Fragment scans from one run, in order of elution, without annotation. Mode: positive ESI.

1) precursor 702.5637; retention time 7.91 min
133.0877=0.054; 137.0619=0.073; 147.1044=0.041; 151.1083=0.031; 177.1118=0.036; 177.1346=0.034; 191.1260=0.054; 205.1501=0.050; 323.1927=0.058; 348.2875=1.000; 349.2901=0.232; 350.2987=0.036; 377.2657=0.539; 378.2682=0.115

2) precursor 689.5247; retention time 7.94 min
133.0871=0.075; 317.1742=0.114; 323.1875=0.090; 331.2214=0.074; 333.1556=0.047; 335.1833=0.094; 335.2479=0.253; 336.1852=0.059; 336.2514=0.081; 377.2607=1.000; 378.2603=0.105; 386.2386=0.045; 687.4097=0.052; 687.4675=0.073

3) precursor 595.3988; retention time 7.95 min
149.1331=0.020; 317.1797=0.696; 318.1799=0.171; 335.1462=0.023; 335.1887=1.000; 336.1906=0.245; 337.1930=0.032; 353.1994=0.027; 358.2073=0.026

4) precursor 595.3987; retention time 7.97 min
126.0245=0.068; 151.0759=0.050; 170.1060=0.060; 175.1470=0.046; 208.0731=0.060; 317.1761=1.000; 318.1803=0.176; 323.2028=0.050; 335.1877=0.971; 336.1946=0.154; 337.2065=0.044; 337.2390=0.044; 462.2560=0.043; 593.3890=0.045

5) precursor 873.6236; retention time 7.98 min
133.0861=0.195; 177.1179=0.097; 181.1240=0.069; 191.1287=0.208; 235.1487=0.070; 261.2042=0.094; 293.0936=0.070; 300.2122=0.067; 317.1772=1.000; 324.1961=0.071; 335.1836=0.463; 336.1903=0.098; 471.3405=0.232; 512.2922=0.073

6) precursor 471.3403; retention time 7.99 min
97.1069=0.051; 127.0771=0.050; 130.9845=0.049; 135.0006=0.074; 151.0755=0.096; 152.0776=0.050; 171.1458=0.052; 173.0553=0.061; 213.0829=0.067; 321.1785=0.052; 321.2728=0.433; 322.2758=0.160; 323.2871=0.057; 471.3405=1.000

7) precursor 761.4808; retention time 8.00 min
89.0642=0.117; 133.0872=0.255; 147.1055=0.105; 177.1147=0.082; 184.0731=0.101; 191.1270=0.120; 205.1413=0.084; 249.1703=0.071; 279.2011=0.067; 323.2031=0.110; 472.3574=0.068; 485.3576=0.061; 535.8652=0.061; 761.4777=1.000

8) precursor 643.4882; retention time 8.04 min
80.0602=0.027; 135.0054=0.027; 163.1475=0.023; 165.0924=0.099; 165.1245=0.023; 205.1544=0.022; 259.1327=0.022; 295.2594=0.053; 331.2214=0.939; 332.2249=0.215; 333.2421=0.058; 335.2533=1.000; 336.2394=0.033; 348.1924=0.023

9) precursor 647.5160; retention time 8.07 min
131.0285=0.036; 137.0974=0.040; 138.0986=0.036; 159.0289=0.067; 165.0937=0.428; 166.0952=0.110; 191.1303=0.046; 331.2232=0.159; 332.2252=0.123; 333.2246=0.062; 335.2524=1.000; 336.2588=0.246; 337.2675=0.085; 526.2568=0.035

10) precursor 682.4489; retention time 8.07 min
101.1017=0.045; 131.0346=0.036; 133.0891=0.041; 137.0957=0.051; 141.0204=0.101; 147.0975=0.046; 159.0286=0.176; 165.0922=1.000; 166.0918=0.094; 219.0517=0.055; 331.2257=0.084; 332.2273=0.082; 383.1343=0.046; 429.3630=0.069

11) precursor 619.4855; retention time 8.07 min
148.0048=0.102; 175.1453=0.091; 196.1072=0.093; 307.2203=1.000; 308.2284=0.208; 309.1552=0.098; 311.2112=0.265; 331.2234=0.142; 332.2213=0.153; 335.1827=0.115; 335.2555=0.258; 336.2528=0.110; 477.9868=0.109; 558.0195=0.109

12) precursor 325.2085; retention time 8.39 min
95.0925=0.085; 186.2228=1.000; 187.2259=0.045; 214.2543=0.040; 325.2047=0.080

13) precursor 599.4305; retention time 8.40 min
123.1210=0.034; 193.0911=0.054; 194.0865=0.033; 209.0954=0.044; 319.1914=0.303; 320.1985=0.033; 325.2010=0.039; 337.1348=0.038; 337.2026=1.000; 337.2517=0.037; 338.2106=0.162; 355.2182=0.096; 464.2780=0.040; 597.3683=0.043

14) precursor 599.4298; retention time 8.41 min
159.1152=0.039; 209.0774=0.050; 219.1046=0.036; 237.1091=0.049; 319.1918=0.172; 325.2123=0.081; 337.1548=0.062; 337.2020=1.000; 338.2088=0.259; 339.2106=0.046; 341.1979=0.039; 355.2107=0.241; 356.2131=0.046; 464.2744=0.038

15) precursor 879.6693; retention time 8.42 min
89.0632=0.043; 103.0790=0.045; 133.0896=0.080; 147.1036=0.032; 159.1373=0.040; 177.1125=0.039; 197.0767=0.029; 205.1471=0.031; 319.1912=0.112; 337.2039=1.000; 338.2104=0.136; 339.2073=0.055; 355.2117=0.155; 360.2179=0.041

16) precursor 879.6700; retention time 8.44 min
133.0889=0.068; 147.1020=0.083; 191.1290=0.121; 205.1448=0.110; 245.1777=0.055; 249.1689=0.102; 317.1819=0.051; 319.1962=0.122; 337.2039=1.000; 338.2073=0.255; 339.2111=0.060; 355.2140=0.126; 367.2255=0.059; 599.4360=0.095

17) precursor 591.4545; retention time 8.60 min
95.0838=0.048; 129.0569=0.050; 155.9469=0.043; 159.1392=0.040; 175.0276=0.044; 188.1527=0.047; 276.0915=0.040; 293.2068=0.276; 301.1452=0.040; 321.2373=0.160; 322.2343=0.040; 334.2534=0.046; 397.1996=0.054; 591.4568=1.000

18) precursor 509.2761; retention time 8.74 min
109.0292=0.058; 119.0140=0.057; 124.0550=0.056; 135.0777=0.059; 153.0569=0.064; 156.0994=0.078; 175.1147=0.081; 188.1234=0.054; 249.1792=0.055; 309.1342=0.088; 441.2919=0.057; 453.2156=0.195; 507.2990=0.059; 509.2749=1.000

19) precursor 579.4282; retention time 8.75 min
131.0382=0.052; 219.1314=0.048; 252.2086=0.055; 288.1610=0.051; 291.2240=0.051; 301.1484=0.053; 301.2097=1.000; 302.2126=0.289; 325.2106=0.329; 326.2118=0.090; 335.2599=0.088; 358.1186=0.057; 509.2807=0.051; 577.3983=0.084

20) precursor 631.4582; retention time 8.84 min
117.0612=0.041; 135.1185=0.044; 153.0894=0.055; 177.1127=0.045; 213.1168=0.060; 279.1256=0.050; 285.1631=0.042; 323.2033=0.042; 325.1517=0.066; 327.2249=1.000; 328.2297=0.234; 629.4350=0.064; 629.4651=0.106; 631.4661=0.154

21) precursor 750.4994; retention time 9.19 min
89.0650=0.236; 129.0958=0.186; 133.0894=0.552; 145.1214=0.190; 147.1053=0.438; 159.1414=0.325; 161.1205=0.300; 173.1214=0.189; 177.1134=0.508; 191.1270=1.000; 199.0937=0.316; 202.1178=0.218; 205.1443=0.368; 213.1102=0.348

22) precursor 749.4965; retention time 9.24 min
89.0645=0.310; 133.0889=0.549; 147.1038=0.348; 158.0951=0.180; 161.1188=0.215; 177.1142=0.395; 191.1293=1.000; 205.1438=0.409; 213.1095=0.478; 227.1264=0.185; 235.1507=0.178; 241.1430=0.210; 257.1327=0.226; 445.2687=0.200

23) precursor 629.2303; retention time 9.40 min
159.1423=0.049; 167.0593=0.049; 181.0694=0.055; 222.1206=0.046; 266.9951=0.042; 309.1187=0.044; 315.1832=0.071; 330.2025=0.042; 331.0657=0.042; 331.1010=1.000; 332.1040=0.140; 343.1019=0.375; 349.1216=0.053; 627.4733=0.096

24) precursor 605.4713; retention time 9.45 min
135.0063=0.045; 181.0861=0.037; 200.9514=0.050; 274.1465=0.035; 302.8568=0.037; 307.2212=0.348; 309.1191=0.085; 321.2316=0.082; 322.2471=0.047; 482.7686=0.033; 561.3481=0.042; 571.3574=0.038; 603.3111=0.040; 605.4712=1.000

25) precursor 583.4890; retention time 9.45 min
93.0736=0.108; 95.0874=0.122; 103.0831=0.091; 133.0996=0.097; 135.1186=0.158; 137.1324=0.077; 147.1192=0.082; 151.1121=0.151; 217.1949=0.186; 227.1969=0.078; 253.2118=0.076; 271.1388=0.077; 299.1336=1.000; 413.3499=0.081

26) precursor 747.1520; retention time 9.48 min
103.0792=0.206; 133.0877=0.712; 145.1268=0.234; 147.1052=0.443; 151.0870=0.233; 157.1223=0.289; 177.1137=1.000; 186.1240=0.426; 191.1301=0.542; 205.1423=0.432; 206.1467=0.308; 208.1409=0.189; 213.1078=0.264; 237.1615=0.354

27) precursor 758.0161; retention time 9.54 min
89.0644=0.293; 117.0958=0.244; 129.0930=0.222; 133.0885=0.640; 145.1248=0.272; 147.1022=0.336; 175.1349=0.238; 177.1138=0.526; 186.1258=0.457; 191.1281=0.563; 208.1359=0.241; 273.1873=0.254; 373.2257=0.221; 758.0155=1.000

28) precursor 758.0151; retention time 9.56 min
89.0652=0.269; 117.0955=0.259; 133.0881=1.000; 147.1048=0.860; 158.0944=0.273; 159.1412=0.333; 161.1176=0.297; 177.1125=0.849; 186.1243=0.498; 191.1271=0.380; 205.1434=0.579; 213.1109=0.255; 244.1644=0.262; 758.0228=0.811

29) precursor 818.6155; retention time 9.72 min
101.0636=0.175; 133.0912=0.414; 147.1032=0.345; 161.1217=0.276; 177.1159=0.378; 184.0761=0.333; 186.1251=0.287; 191.1288=0.535; 205.1447=0.466; 209.1298=0.284; 213.1093=0.370; 215.1450=0.174; 481.2839=1.000; 482.2906=0.489

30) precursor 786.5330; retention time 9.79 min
117.0948=0.288; 133.0885=0.543; 147.1034=0.249; 157.1089=0.241; 175.1333=0.288; 177.1143=0.409; 186.1233=0.463; 191.1288=0.583; 193.1339=0.268; 205.1452=0.281; 213.1121=0.324; 215.1459=0.445; 273.1855=0.309; 786.5355=1.000

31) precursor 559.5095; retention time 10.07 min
149.0231=0.340; 177.0549=0.335; 226.9484=0.399; 240.1679=0.436; 240.9134=0.346; 249.0753=0.346; 273.1684=0.362; 282.9123=0.378; 295.0372=0.330; 312.8826=1.000; 322.8745=0.399; 365.1148=0.340; 366.8507=0.399; 380.9326=0.340

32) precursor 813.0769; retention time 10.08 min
117.0949=0.851; 133.0896=0.856; 147.1059=1.000; 159.1417=0.567; 175.1365=0.734; 177.1163=0.833; 186.1294=0.789; 191.1284=0.709; 215.1455=0.868; 222.1542=0.612; 244.1662=0.943; 273.1876=0.761; 291.2158=0.550; 679.4581=0.625

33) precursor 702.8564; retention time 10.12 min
117.0951=0.134; 145.1260=0.113; 158.9695=0.139; 159.1392=0.103; 177.1149=0.094; 199.0947=0.105; 213.1091=0.163; 226.9513=1.000; 313.1930=0.106; 359.1929=0.092; 362.9241=0.143; 373.2309=0.160; 430.9084=0.117; 635.4666=0.094

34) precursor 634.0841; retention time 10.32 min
89.0657=0.056; 147.0644=0.060; 158.9670=0.134; 215.1428=0.065; 226.9524=1.000; 241.1092=0.051; 265.1109=0.060; 270.9658=0.050; 294.9361=0.121; 362.9237=0.325; 391.2375=0.049; 427.2057=0.050; 430.9185=0.090; 497.2406=0.061

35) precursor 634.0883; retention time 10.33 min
226.9507=1.000; 227.9542=0.068; 228.9630=0.075; 243.0874=0.051; 294.9369=0.102; 362.2325=0.053; 362.9265=0.280; 430.9076=0.116; 440.8857=0.057; 500.9951=0.071; 505.3246=0.106; 578.3508=0.049; 631.4987=0.112; 631.5436=0.049

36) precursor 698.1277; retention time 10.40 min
101.0957=0.465; 117.0919=0.663; 143.1045=0.492; 191.1305=0.684; 203.1662=0.556; 205.1438=0.765; 226.9523=1.000; 233.1745=0.465; 270.9828=0.530; 311.1465=0.658; 391.2330=0.455; 507.3147=0.519; 651.4439=0.438; 695.5135=0.594

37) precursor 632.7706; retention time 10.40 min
117.0929=0.061; 124.0446=0.063; 158.9676=0.083; 175.0314=0.060; 202.1195=0.065; 226.9515=1.000; 227.9571=0.096; 256.9046=0.065; 294.9421=0.056; 339.1763=0.057; 362.9249=0.261; 389.2447=0.062; 430.9164=0.120; 435.3130=0.085

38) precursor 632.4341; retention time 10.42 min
158.9667=0.132; 177.0096=0.069; 226.9505=1.000; 233.1790=0.089; 292.1217=0.079; 362.9231=0.202; 388.2315=0.067; 405.2379=0.093; 430.9094=0.143; 447.2895=0.076; 489.4232=0.082; 563.3790=0.114; 629.4158=0.072; 629.4592=0.071

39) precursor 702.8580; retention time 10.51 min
158.9676=0.103; 175.1315=0.061; 177.1102=0.059; 181.0848=0.072; 206.1429=0.061; 216.9274=0.065; 226.9509=1.000; 255.1527=0.053; 262.2222=0.054; 294.9356=0.066; 362.9262=0.108; 429.3276=0.055; 430.9089=0.109; 505.3352=0.078

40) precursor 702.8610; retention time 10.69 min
117.0944=0.110; 191.1255=0.120; 199.0946=0.094; 226.9519=1.000; 273.1855=0.115; 294.9383=0.284; 362.9241=0.957; 389.2450=0.204; 430.9107=0.518; 447.2918=0.145; 467.3036=0.157; 505.3632=0.086; 621.4255=0.149; 679.4737=0.101

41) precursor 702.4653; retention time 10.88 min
157.1213=0.105; 175.1351=0.149; 215.1595=0.102; 226.9510=1.000; 233.1716=0.176; 294.9372=0.300; 362.9237=0.864; 371.2488=0.100; 389.2496=0.126; 419.2599=0.094; 430.9170=0.449; 431.9100=0.113; 566.8719=0.096; 679.4782=0.089

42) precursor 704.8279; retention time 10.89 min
157.1267=0.112; 213.1131=0.094; 215.1479=0.181; 226.9514=0.854; 227.9514=0.122; 233.1938=0.096; 294.9417=0.266; 362.9256=1.000; 363.9264=0.086; 389.2412=0.112; 430.9111=0.574; 447.2951=0.097; 498.8889=0.168; 679.4514=0.155

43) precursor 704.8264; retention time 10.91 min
115.0790=0.098; 117.0963=0.166; 157.1077=0.127; 175.1350=0.133; 191.1273=0.095; 226.9498=1.000; 270.9705=0.107; 280.1980=0.110; 294.9353=0.397; 362.9249=0.542; 409.2603=0.096; 430.9087=0.527; 438.7828=0.118; 702.4586=0.099

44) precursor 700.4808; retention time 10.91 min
81.0398=0.061; 117.0955=0.120; 206.1401=0.093; 213.1106=0.093; 219.0450=0.060; 226.9519=1.000; 294.9297=0.107; 362.9213=0.675; 409.2577=0.064; 426.2192=0.062; 430.9123=0.499; 441.1008=0.073; 447.2751=0.070; 505.3334=0.065

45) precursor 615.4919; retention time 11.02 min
123.1166=0.057; 181.0822=0.126; 236.1717=0.062; 267.1108=0.077; 272.9654=0.058; 281.1364=0.064; 319.0442=0.062; 324.1988=0.115; 342.0930=0.066; 404.8491=0.064; 531.5919=0.063; 583.4698=0.057; 613.4826=0.206; 615.4974=1.000

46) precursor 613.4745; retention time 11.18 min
135.0080=1.000; 147.0060=0.223; 158.9730=0.405; 175.0420=0.354; 181.0793=0.209; 202.9930=0.273; 207.0660=0.217; 255.0633=0.212; 255.2296=0.276; 270.9778=0.654; 283.2695=0.357; 293.1420=0.239; 526.3053=0.220; 611.5067=0.228

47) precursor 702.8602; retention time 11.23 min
90.9825=0.210; 153.0565=0.085; 158.9662=0.069; 159.1441=0.085; 205.0393=0.071; 226.9537=1.000; 227.9548=0.164; 309.1278=0.082; 362.9279=0.114; 389.2375=0.069; 447.2728=0.078; 637.4770=0.806; 638.4861=0.181; 639.5031=0.070

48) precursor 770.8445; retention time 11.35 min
90.9773=0.097; 158.9655=0.160; 177.1095=0.064; 194.0951=0.101; 223.0942=0.064; 226.9510=1.000; 294.9378=0.060; 298.0228=0.064; 362.9207=0.208; 367.1749=0.073; 430.9071=0.112; 558.5504=0.060; 699.5013=0.070; 768.5194=0.065

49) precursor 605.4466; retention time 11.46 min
139.0419=0.053; 161.1306=0.056; 193.0829=0.063; 195.0947=0.081; 200.8682=0.058; 200.9555=0.113; 211.1018=0.067; 215.1323=0.062; 226.9500=0.063; 269.1383=0.058; 309.1258=0.083; 325.1952=0.074; 602.4644=0.060; 605.4481=1.000

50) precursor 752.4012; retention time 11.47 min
90.9816=0.073; 147.1028=0.071; 199.0949=0.090; 226.9535=0.139; 251.0742=0.087; 295.1469=0.074; 331.1953=0.085; 447.2900=0.093; 549.3597=0.069; 709.3792=1.000; 710.3886=0.449; 711.3726=0.419; 712.3692=0.180; 713.3826=0.100

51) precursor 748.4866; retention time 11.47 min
129.0901=0.071; 161.0121=0.063; 191.1268=0.086; 226.9543=0.170; 267.1137=0.089; 270.9758=0.283; 281.1705=0.060; 362.9243=0.126; 406.9587=0.070; 474.9375=0.133; 483.9322=0.084; 709.3786=1.000; 710.3890=0.379; 711.3809=0.368

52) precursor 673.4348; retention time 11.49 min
135.0050=0.102; 149.1010=0.053; 163.0783=0.052; 193.0427=0.048; 205.0835=0.055; 226.9508=0.108; 423.0307=0.047; 605.3835=0.055; 605.4479=1.000; 606.4536=0.409; 607.4526=0.131; 671.3773=0.072; 671.5234=0.076; 671.5862=0.083

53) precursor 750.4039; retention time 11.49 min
135.0078=0.097; 145.1264=0.047; 177.1031=0.045; 199.0955=0.051; 200.1296=0.076; 226.9526=0.099; 270.9709=0.130; 345.1355=0.048; 372.9472=0.047; 709.2676=0.052; 709.3779=1.000; 710.3802=0.433; 711.3761=0.382; 712.3891=0.157

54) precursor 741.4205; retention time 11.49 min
177.1090=0.063; 189.0487=0.050; 195.1017=0.115; 217.1834=0.050; 237.1460=0.051; 238.1474=0.056; 264.2360=0.055; 374.0757=0.046; 435.2368=0.051; 605.4502=1.000; 606.4517=0.407; 607.4561=0.093; 674.5295=0.058; 739.5159=0.053

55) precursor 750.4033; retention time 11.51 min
135.0061=0.048; 177.1163=0.049; 226.9501=0.108; 243.0246=0.049; 268.9583=0.045; 270.9724=0.082; 273.1594=0.050; 327.1760=0.048; 341.0175=0.048; 371.7516=0.048; 709.3759=1.000; 710.3763=0.292; 711.3772=0.406; 712.3794=0.124

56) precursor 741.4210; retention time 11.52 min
157.1203=0.067; 158.9621=0.095; 203.1767=0.069; 213.1112=0.159; 226.9501=0.176; 231.1402=0.077; 268.9107=0.082; 369.1803=0.071; 381.1986=0.089; 383.1621=0.072; 605.4555=1.000; 606.3898=0.080; 606.4485=0.303; 739.5481=0.067

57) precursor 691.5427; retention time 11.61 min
124.0453=0.047; 146.9832=0.035; 157.1267=0.039; 181.0506=0.039; 216.9249=0.055; 217.0903=0.034; 226.9529=0.121; 227.1302=0.036; 291.1673=0.041; 311.0147=0.040; 353.2611=0.069; 520.3165=0.038; 623.2803=0.039; 691.5477=1.000

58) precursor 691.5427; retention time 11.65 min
135.0082=0.023; 193.0861=0.028; 216.9236=0.024; 226.9506=0.060; 251.1729=0.021; 259.1296=0.023; 295.1536=0.023; 353.2680=0.147; 354.2698=0.026; 361.2662=0.048; 445.2871=0.019; 463.3069=0.021; 505.3470=0.026; 691.5499=1.000

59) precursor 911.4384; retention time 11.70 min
158.9652=0.113; 213.1034=0.091; 226.9536=1.000; 227.9042=0.055; 235.1559=0.072; 251.1267=0.059; 268.1823=0.073; 270.9788=0.056; 294.9445=0.113; 311.0091=0.054; 430.9199=0.078; 431.9200=0.063; 519.2805=0.055; 772.4774=0.052

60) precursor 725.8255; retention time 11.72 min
99.0883=0.116; 117.0956=0.197; 157.1247=0.215; 177.0875=0.109; 177.1176=0.130; 186.1245=0.123; 213.1121=0.112; 226.9593=0.147; 455.1788=0.129; 525.0701=0.112; 592.5403=0.158; 621.4193=0.126; 685.4363=1.000; 686.4440=0.369

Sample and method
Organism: Mus musculus
MS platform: maXis 4G
Preparation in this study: Samples extracted with methanol-water (7:3) with sulfadimethoxine internal standard; reverse phase C18 LC-MS on a maXis qTOF, positive electrospray.
Material: feces
Treatment: taurocholic acid gavage
Extract: methanol-water (7:3)
Time: time point 1
Project: Bile acids gavage experiment
Keywords: bile acids, mice
